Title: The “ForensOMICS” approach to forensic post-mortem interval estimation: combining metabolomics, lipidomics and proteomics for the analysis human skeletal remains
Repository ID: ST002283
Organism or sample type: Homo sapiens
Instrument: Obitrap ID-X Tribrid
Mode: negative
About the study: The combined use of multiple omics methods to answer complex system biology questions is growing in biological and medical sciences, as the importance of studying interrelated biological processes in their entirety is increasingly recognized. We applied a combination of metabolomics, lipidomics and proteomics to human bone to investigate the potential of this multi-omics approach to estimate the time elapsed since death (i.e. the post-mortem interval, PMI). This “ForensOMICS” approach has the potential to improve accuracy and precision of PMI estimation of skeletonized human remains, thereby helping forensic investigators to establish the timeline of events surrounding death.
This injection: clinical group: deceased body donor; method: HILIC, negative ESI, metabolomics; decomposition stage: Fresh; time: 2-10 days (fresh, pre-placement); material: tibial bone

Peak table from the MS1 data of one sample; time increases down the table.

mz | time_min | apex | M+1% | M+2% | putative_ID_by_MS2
680.6177 | 10.20 | 7.1e6 | 48 | 12 | C42H82NO5-
670.5893 | 10.20 | 8.8e5 | 48 | 35 |
897.6926 | 10.27 | 5.3e5 | 66 | 49 |
881.7046 | 10.27 | 3.1e5 | 61 | 22 |
907.7211 | 10.29 | 2.7e6 | 62 | 20 |
963.7810 | 10.29 | 5.3e5 | 54 | 22 |
924.7117 | 10.32 | 6.0e5 | - | - |
937.7662 | 10.32 | 5.8e5 | - | - |
806.6232 | 10.35 | 1.6e6 | - | - |
405.2660 | 10.35 | 9.0e5 | - | - |
923.7084 | 10.35 | 8.9e5 | - | - |
933.7368 | 10.38 | 6.7e6 | 63 | - |
682.6332 | 10.39 | 3.6e5 | 49 | 12 | C42H84NO5-
720.6489 | 10.40 | 1.2e6 | 49 | 13 |
959.7517 | 10.41 | 5.6e6 | 62 | - |
949.7247 | 10.41 | 6.1e5 | 81 | - |
652.6227 | 10.41 | 3.2e5 | 45 | 11 |
805.6208 | 10.43 | 2.6e6 | - | - |
938.7707 | 10.43 | 3.3e5 | - | - |
678.6386 | 10.44 | 2.6e6 | 47 | 12 |
763.5740 | 10.44 | 2.1e6 | 60 | 24 |
807.6232 | 10.44 | 7.2e5 | - | - |
836.6151 | 10.44 | 5.4e5 | 56 | 21 |
694.6334 | 10.47 | 3.6e7 | 49 | 12 | C43H84NO5-
684.6050 | 10.47 | 2.0e6 | 50 | 35 |
762.6203 | 10.47 | 8.6e5 | 46 | 12 | C44H85NNaO7-
711.6230 | 10.47 | 7.1e5 | 45 | 13 |
808.6185 | 10.47 | 3.2e5 | 65 | 20 |
708.6488 | 10.61 | 9.2e5 | - | - |
696.6487 | 10.64 | 8.8e5 | 50 | 12 | C43H86NO5-
909.7345 | 10.67 | 4.6e5 | 61 | - |
935.7519 | 10.68 | 3.8e6 | 61 | 22 |
925.7234 | 10.70 | 7.2e5 | 63 | 50 |
961.7671 | 10.72 | 3.1e6 | 67 | 25 |
709.6521 | 10.74 | 4.1e5 | 24 | 6 |
835.6129 | 10.75 | 8.5e5 | - | - |
879.6618 | 10.75 | 6.2e5 | - | - |
951.7388 | 10.76 | 5.5e5 | 83 | 59 |
722.6644 | 10.97 | 5.3e5 | 49 | 14 |
963.7827 | 11.12 | 3.9e5 | 57 | 21 |
768.7058 | 11.14 | 3.0e5 | 51 | 17 | C47H94NO6-
795.5921 | 11.31 | 4.4e5 | 61 | 55 |
795.5921 | 11.73 | 4.0e5 | - | - |
446.9039 | 12.07 | 3.2e5 | - | - |
367.2424 | 12.23 | 5.4e5 | 21 | 36 |
867.6310 | 12.26 | 2.8e5 | 64 | 60 |
405.2659 | 12.35 | 5.4e5 | 23 | 2 |
367.2424 | 12.70 | 5.7e5 | - | - |
446.9038 | 12.70 | 3.1e5 | - | - |
867.6309 | 12.71 | 3.7e5 | 64 | 61 |
405.2660 | 12.85 | 6.1e5 | 23 | 2 |
877.6596 | 13.02 | 1.6e6 | 73 | - |
867.6309 | 13.02 | 3.2e5 | 70 | 69 |
919.7065 | 13.47 | 1.2e6 | 77 | 42 |
